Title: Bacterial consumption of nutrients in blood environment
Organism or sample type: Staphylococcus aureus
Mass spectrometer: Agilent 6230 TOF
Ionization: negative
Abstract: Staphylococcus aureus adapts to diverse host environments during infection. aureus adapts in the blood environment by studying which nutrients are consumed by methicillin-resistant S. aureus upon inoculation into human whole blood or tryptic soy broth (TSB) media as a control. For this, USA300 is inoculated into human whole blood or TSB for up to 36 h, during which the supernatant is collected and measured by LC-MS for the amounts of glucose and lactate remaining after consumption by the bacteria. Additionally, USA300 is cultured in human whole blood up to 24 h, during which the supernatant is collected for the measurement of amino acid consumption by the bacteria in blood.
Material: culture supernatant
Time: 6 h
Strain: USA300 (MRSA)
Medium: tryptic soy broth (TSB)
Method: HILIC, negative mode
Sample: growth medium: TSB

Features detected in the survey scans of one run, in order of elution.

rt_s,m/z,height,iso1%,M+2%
698,277.186,1.1e4,-,-
698,491.266,1.1e4,-,-
698,443.261,9.6e3,-,-
698,717.395,9.6e3,-,-
698,672.348,9.2e3,-,-
698,299.052,8.5e3,-,-
698,323.075,8.4e3,-,-
698,403.165,7.9e3,-,-
698,541.304,6.5e3,-,-
698,437.193,5.9e3,-,-
699,213.084,3.7e4,-,-
699,832.422,3.5e4,50,25
699,521.283,2.6e4,-,-
699,407.215,2.5e4,-,-
699,119.946,2.1e4,-,-
699,477.252,1.7e4,-,-
699,201.122,1.6e4,-,-
699,347.159,1.4e4,-,-
699,474.240,1.2e4,-,-
699,475.234,1.1e4,-,-
699,636.403,1.1e4,-,-
699,539.275,1.0e4,-,-
699,566.289,9.1e3,-,-
699,511.135,8.1e3,-,-
699,351.085,7.9e3,-,-
699,648.332,6.6e3,-,-
699,673.358,6.5e3,-,-
699,560.305,6.3e3,-,-
699,324.068,6.1e3,-,-
699,309.081,6.0e3,-,-
700,337.163,3.7e4,-,-
700,386.238,3.0e4,-,-
700,293.137,2.4e4,-,-
700,517.281,2.3e4,-,-
700,402.232,2.2e4,29,-
700,415.182,1.9e4,-,-
700,392.157,1.8e4,-,-
700,586.352,1.6e4,-,-
700,339.161,1.5e4,-,-
700,245.023,1.4e4,-,-
700,492.258,1.3e4,-,-
700,443.128,1.3e4,-,-
700,496.247,9.4e3,-,-
700,243.091,8.8e3,-,-
700,319.063,8.6e3,-,-
700,596.369,8.5e3,-,-
700,513.294,7.7e3,-,-
700,690.310,7.2e3,-,-
700,439.203,6.8e3,-,-
700,218.960,6.6e3,-,-
700,540.271,5.9e3,-,-
700,653.380,5.8e3,-,-
701,546.262,3.5e4,-,-
701,422.216,3.0e4,-,-
701,507.264,2.6e4,-,-
701,375.138,2.2e4,29,-
701,438.209,2.1e4,-,-
701,683.402,1.9e4,-,-
701,575.293,1.7e4,-,-
701,522.273,1.7e4,-,-
701,296.133,1.7e4,-,-
701,365.109,1.6e4,-,-
701,158.988,1.3e4,-,-
701,460.228,1.2e4,-,-
701,612.336,1.1e4,-,-
701,280.961,1.1e4,-,-
701,362.133,9.8e3,-,-
701,618.326,9.6e3,-,-
701,230.122,8.7e3,-,-
701,518.276,8.3e3,-,-
701,469.213,8.3e3,-,-
701,192.035,7.3e3,-,-
701,306.918,7.1e3,-,-
701,349.059,6.1e3,-,-
701,536.260,6.0e3,-,-
701,65.999,5.9e3,-,-
701,689.338,5.6e3,-,-
702,543.296,5.0e4,40,-
702,1158.092,2.4e4,-,-
702,312.129,2.1e4,-,-
702,808.398,2.0e4,51,-
702,1134.651,1.9e4,67,25
702,190.038,1.9e4,-,-
702,457.276,1.5e4,-,-
702,361.150,1.4e4,-,-
702,554.300,1.4e4,-,-
702,1156.633,1.2e4,66,-
702,414.238,1.2e4,-,-
702,468.222,1.1e4,-,-
702,535.247,1.0e4,-,-
702,440.208,9.7e3,-,-
702,630.333,8.8e3,-,-
702,576.289,8.3e3,-,-
702,348.167,8.1e3,-,-
702,350.103,7.4e3,-,-
702,135.028,6.9e3,-,-
702,569.270,6.9e3,-,-
703,526.250,5.0e4,-,-
703,314.132,2.7e4,-,-
703,654.364,2.3e4,46,-
703,348.108,1.9e4,-,-
703,704.309,1.8e4,41,-
703,506.228,1.7e4,-,-
703,473.268,1.7e4,-,-
703,598.352,1.2e4,-,-
703,341.216,1.1e4,-,-
703,356.156,1.1e4,-,-
703,350.181,8.9e3,-,-
703,419.162,8.8e3,-,-
703,577.303,8.7e3,57,-
703,329.115,8.3e3,-,-
703,552.278,7.9e3,-,-
703,238.931,7.1e3,-,-
703,801.366,6.8e3,-,-
703,361.074,6.8e3,-,-
703,403.156,6.6e3,-,-
703,430.212,6.6e3,-,-
703,86.987,6.3e3,-,-
704,261.075,4.1e4,13,36
704,298.150,3.4e4,18,-
704,463.285,3.2e4,27,-
704,339.091,3.1e4,-,-
704,408.201,2.9e4,-,-
704,112.039,2.8e4,-,-
704,89.024,2.7e4,-,-
704,417.165,2.7e4,-,-
704,367.158,2.3e4,-,-
704,448.232,2.2e4,-,-
704,463.202,1.9e4,45,-
704,650.352,1.8e4,35,-
704,208.932,1.7e4,-,-
704,304.101,1.7e4,-,-
704,588.330,1.4e4,-,-
704,388.216,1.2e4,-,-
704,398.248,1.0e4,-,-
704,459.248,9.3e3,-,-
704,274.092,8.9e3,-,-
704,616.312,7.8e3,-,-
704,316.947,7.8e3,-,-
704,589.323,7.5e3,-,-
704,610.308,7.0e3,-,-
704,420.107,6.7e3,-,-
704,787.432,6.4e3,-,-
704,441.053,6.4e3,-,-
704,137.967,6.0e3,-,-
704,248.040,5.7e3,-,-
705,454.232,3.7e4,29,-
705,352.109,3.6e4,-,-
705,433.275,1.9e4,-,-
705,600.321,1.8e4,-,-
705,326.146,1.8e4,-,-
705,476.218,1.3e4,-,-
705,317.180,1.3e4,-,-
705,358.205,1.1e4,-,-
705,301.112,9.6e3,-,-
705,615.334,8.8e3,-,-
705,469.278,8.5e3,-,-
705,450.227,8.1e3,-,-
705,338.166,7.6e3,-,-
705,371.190,6.8e3,-,-
705,601.317,6.2e3,-,-
705,247.056,6.0e3,-,-
706,382.120,4.0e4,-,-
706,490.244,2.4e4,-,-
706,353.158,2.0e4,-,-
706,394.184,1.5e4,-,-
706,279.129,1.2e4,-,-
706,342.141,1.0e4,-,-
706,498.208,9.1e3,-,-
706,666.294,9.0e3,-,-
706,279.068,8.9e3,-,-
706,287.170,8.4e3,-,-
706,315.137,7.6e3,-,-
707,855.493,4.0e4,52,18
707,277.070,2.1e4,-,-
707,278.964,9.3e3,-,-
707,492.244,8.0e3,-,-
707,529.216,7.0e3,-,-
707,300.116,6.4e3,-,-
707,396.186,5.8e3,-,-
708,580.204,4.1e4,27,12
708,346.124,3.5e4,-,-
708,470.226,2.6e4,32,-
708,502.189,2.5e4,-,-
708,691.378,1.2e4,39,-
708,504.191,1.1e4,-,-
708,291.088,8.4e3,-,-
708,911.445,8.1e3,62,-
708,570.175,7.4e3,-,-
708,677.360,6.7e3,-,-
708,359.157,5.8e3,-,-
708,386.160,5.7e3,-,-
709,682.326,5.2e4,36,18
709,512.218,2.2e4,34,22
709,268.053,1.9e4,-,-
709,210.966,1.8e4,-,-
709,424.196,1.5e4,35,-
709,889.462,1.5e4,50,-
709,323.147,1.3e4,-,-
709,410.196,1.1e4,-,-
709,752.386,8.9e3,-,-
709,282.959,8.0e3,-,-
709,362.126,6.0e3,-,-
710,370.143,2.0e4,-,-
710,749.296,1.5e4,42,-
710,1064.485,8.2e3,57,-
710,542.212,7.4e3,-,-
710,771.282,7.0e3,69,-
711,370.088,3.9e4,15,-
711,531.261,2.1e4,36,-
711,339.139,1.7e4,-,-
711,701.330,1.3e4,-,-
711,438.075,1.3e4,-,-
711,1042.504,1.2e4,54,-
711,355.085,1.2e4,-,-
711,464.202,9.5e3,-,-
711,716.322,7.3e3,-,-
711,362.057,6.7e3,-,-
711,413.177,6.7e3,-,-
711,850.343,6.2e3,-,-
711,385.162,6.0e3,-,-
711,489.251,5.7e3,-,-
712,360.059,1.9e4,-,-
712,494.196,1.9e4,-,-
712,304.090,1.6e4,-,-
712,383.166,1.6e4,-,-
712,172.941,1.1e4,-,-
712,440.212,9.1e3,-,-
712,378.187,8.8e3,-,-
712,306.082,7.6e3,-,-
712,564.249,7.0e3,-,-
712,341.140,6.2e3,-,-
713,202.118,2.3e4,-,-
713,316.112,1.5e4,-,-
713,354.063,1.2e4,-,-
713,399.169,9.4e3,-,-
713,428.047,8.6e3,-,-
713,506.206,8.3e3,-,-
713,251.105,6.2e3,-,-
713,371.147,5.7e3,-,-
714,134.889,3.1e4,-,-
714,240.091,1.3e4,-,-
714,369.151,1.1e4,-,-
714,145.923,8.8e3,-,-
714,616.297,7.5e3,-,-
714,335.064,7.4e3,-,-
714,629.259,7.3e3,-,-
714,407.174,6.5e3,-,-
714,753.365,6.1e3,-,-
715,144.922,4.2e4,-,-
716,396.113,1.0e4,-,-
716,239.981,6.0e3,-,-
717,318.096,5.0e4,18,34
717,173.830,2.7e4,-,-
717,164.945,1.3e4,-,-
717,520.219,1.3e4,-,-
717,248.849,9.0e3,-,-
717,677.277,5.6e3,-,-
718,176.825,4.8e4,-,-
718,175.827,1.0e4,-,-
718,246.852,7.8e3,-,-
718,250.847,7.5e3,-,-
719,180.861,2.5e4,-,-
719,178.862,2.4e4,-,-
719,182.859,1.8e4,-,-
719,388.184,1.0e4,-,-
719,184.856,8.2e3,-,-
721,760.398,2.3e4,-,-
721,778.481,1.1e4,46,-
721,148.949,7.4e3,-,-
721,138.867,6.7e3,-,-
722,166.925,7.5e3,-,-
722,173.925,6.9e3,-,-
722,128.878,6.9e3,-,-
723,174.955,3.4e4,-,-
723,164.934,1.9e4,-,-
723,238.856,1.5e4,-,-
723,240.854,1.0e4,-,-
723,242.942,1.0e4,-,-
723,242.150,8.3e3,-,-
723,184.860,5.7e3,-,-
724,126.880,1.1e4,-,-
724,187.860,9.4e3,-,-
724,232.920,6.8e3,-,-
725,238.858,1.4e4,-,-
726,402.198,3.5e4,25,11
726,519.268,1.9e4,37,45
726,541.251,1.3e4,40,45
726,551.279,1.2e4,-,-
726,452.212,8.9e3,-,-
726,868.415,8.2e3,49,-
726,520.200,7.3e3,-,-
726,378.187,6.2e3,-,-
727,384.224,4.8e4,22,-
727,647.333,1.1e4,40,-
727,761.406,1.0e4,37,-
727,442.183,8.8e3,44,-
727,721.387,7.6e3,41,-
727,622.320,6.9e3,47,-
727,619.268,6.3e3,-,-
728,420.201,3.0e4,30,43
728,800.429,2.2e4,48,19
728,498.214,1.3e4,-,-
728,858.386,1.2e4,57,59
728,836.414,1.2e4,46,49
728,748.311,1.0e4,41,-
729,523.323,5.0e4,35,7
729,237.983,5.0e4,-,-
729,995.492,2.0e4,57,22
729,302.134,6.8e3,-,-
730,559.299,2.1e4,36,39
730,581.277,1.3e4,46,-
730,606.282,1.1e4,43,30
730,637.314,7.3e3,45,-
730,849.358,7.2e3,58,-
730,445.236,6.6e3,-,-
730,189.857,6.2e3,-,-
730,325.124,5.8e3,-,-
731,591.307,7.7e3,-,-
732,502.226,7.7e3,-,-
732,297.109,6.1e3,-,-
733,295.110,1.7e4,-,-
733,259.139,1.1e4,-,-
733,287.091,8.7e3,-,-
733,491.238,6.6e3,-,-
734,360.187,3.3e4,17,-
734,396.165,2.9e4,19,40
734,251.113,2.1e4,16,-
734,527.236,1.8e4,31,38
734,349.163,1.1e4,-,-
734,537.263,1.0e4,36,-
734,365.108,8.7e3,-,-
734,583.274,8.2e3,-,-
734,598.285,6.3e3,-,-
735,740.333,2.5e4,44,-
735,309.132,2.5e4,-,-
735,273.155,1.7e4,-,-
735,707.373,9.1e3,-,-
735,116.927,8.7e3,-,-
735,798.292,8.6e3,55,48
735,505.252,7.8e3,34,48
735,729.357,6.3e3,53,-
735,511.249,5.8e3,-,-
735,238.984,5.8e3,-,-
736,693.332,1.3e4,42,-
736,645.342,5.7e3,-,-
737,546.279,1.4e4,34,-
737,410.182,8.5e3,-,-
737,829.387,7.5e3,63,-
737,366.154,7.0e3,-,-
737,605.253,5.6e3,-,-
738,112.937,1.5e4,-,-
739,267.121,9.3e3,-,-
739,631.329,7.9e3,50,-
741,134.889,3.7e4,-,-
741,915.433,1.0e4,45,-
741,483.200,8.3e3,32,44
741,543.284,7.2e3,-,-
741,762.347,6.9e3,42,-
742,735.295,2.9e4,39,46
742,136.887,1.4e4,-,-
742,745.324,1.3e4,42,-
742,793.254,8.2e3,45,78
742,937.416,7.9e3,45,-
742,524.221,7.8e3,30,-
742,797.281,7.7e3,-,-
742,775.304,7.6e3,51,-
742,803.285,6.3e3,48,-
742,813.309,5.7e3,-,-
743,155.865,6.6e3,-,-
743,315.832,5.8e3,-,-
744,255.821,3.0e4,-,-
744,257.818,3.0e4,-,-
744,136.862,1.7e4,-,-
744,163.895,1.4e4,-,-
744,153.867,1.0e4,-,-
744,236.967,5.9e3,-,-
745,309.086,3.2e4,17,30
745,387.102,1.8e4,-,-
745,205.839,1.2e4,-,-
745,265.850,6.1e3,-,-
746,132.867,4.7e4,-,-
746,158.845,4.3e4,-,-
746,1080.604,1.8e4,58,23
746,1138.563,6.8e3,57,51
746,199.804,5.9e3,-,-
747,197.807,1.2e4,-,-
747,259.815,1.1e4,-,-
747,83.975,1.1e4,-,-
747,207.835,1.1e4,-,-
747,195.810,9.9e3,-,-
748,242.943,5.7e3,-,-
749,154.910,5.8e3,-,-
750,826.405,1.1e4,43,-
751,310.150,2.1e4,21,-
751,429.166,7.0e3,-,-
751,182.030,6.3e3,-,-
751,521.247,5.8e3,-,-
752,502.244,4.7e4,26,11
752,264.145,8.4e3,-,-
